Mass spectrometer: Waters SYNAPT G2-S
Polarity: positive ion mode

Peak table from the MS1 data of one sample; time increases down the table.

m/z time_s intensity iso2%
192.088 655 8.1e2 -
427.339 655 7.9e2 -
409.183 655 7.9e2 -
302.079 655 7.1e2 -
684.202 655 6.2e2 -
566.521 656 1.3e3 -
733.545 656 8.8e2 -
194.104 656 8.2e2 -
835.758 656 7.3e2 -
831.730 656 7.2e2 -
177.096 656 6.7e2 -
811.673 656 6.5e2 -
614.377 656 6.4e2 -
747.540 656 6.1e2 -
164.082 657 1.1e3 -
168.113 657 1.1e3 -
703.551 657 8.2e2 -
338.341 657 8.1e2 -
858.639 657 7.2e2 -
640.445 657 7.0e2 -
867.678 657 6.7e2 -
535.471 658 1.8e3 -
761.583 658 8.5e2 -
150.078 658 6.8e2 -
209.103 658 6.6e2 -
937.741 658 6.5e2 -
119.957 659 1.4e3 -
236.168 659 8.9e2 -
174.103 659 7.6e2 -
204.088 659 7.1e2 -
237.182 659 7.0e2 -
720.528 659 6.9e2 -
274.177 659 6.8e2 -
823.756 660 1.2e3 -
143.959 660 1.1e3 -
747.553 660 8.9e2 -
139.050 660 8.8e2 -
166.116 660 8.5e2 -
182.140 660 8.4e2 -
706.507 660 7.6e2 -
927.759 660 6.0e2 -
521.456 661 1.0e3 -
111.020 661 9.2e2 -
803.649 661 8.6e2 -
139.087 661 7.1e2 -
853.666 661 6.6e2 -
617.513 661 6.5e2 -
604.413 661 6.4e2 -
165.077 663 2.0e3 -
109.515 663 1.6e3 -
100.510 663 1.5e3 -
142.098 663 1.1e3 -
909.733 663 1.1e3 -
321.131 663 7.2e2 -
816.662 663 7.1e2 -
152.095 663 6.7e2 -
822.753 664 2.0e3 -
841.677 664 1.2e3 -
495.440 664 8.3e2 -
837.772 664 7.2e2 -
262.177 664 6.4e2 -
393.218 665 2.0e3 -
816.709 665 2.0e3 -
858.756 665 8.5e2 -
394.301 665 7.3e2 -
867.692 665 7.1e2 -
920.719 665 7.1e2 -
797.741 665 6.9e2 -
114.103 666 2.4e3 -
105.954 666 1.7e3 -
885.675 666 1.1e3 -
844.741 666 8.8e2 -
247.130 666 7.5e2 -
136.075 666 7.4e2 -
615.453 666 6.9e2 -
220.119 667 1.2e3 -
259.166 667 7.8e2 -
870.758 667 7.3e2 -
232.120 667 7.3e2 -
910.788 667 5.9e2 -
191.109 668 1.3e3 -
733.539 668 9.0e2 -
171.099 668 8.6e2 -
125.091 668 7.9e2 -
177.092 669 2.8e3 -
196.155 669 1.8e3 -
801.649 669 8.9e2 -
901.729 669 8.9e2 -
199.180 669 8.1e2 -
789.634 669 7.4e2 -
223.166 669 7.0e2 -
409.282 670 1.2e3 -
150.066 670 1.2e3 -
887.744 670 9.9e2 -
233.114 670 8.0e2 -
817.713 670 7.1e2 -
261.182 670 7.0e2 -
153.077 670 6.8e2 -
242.116 672 7.8e2 -
768.471 673 2.4e3 -
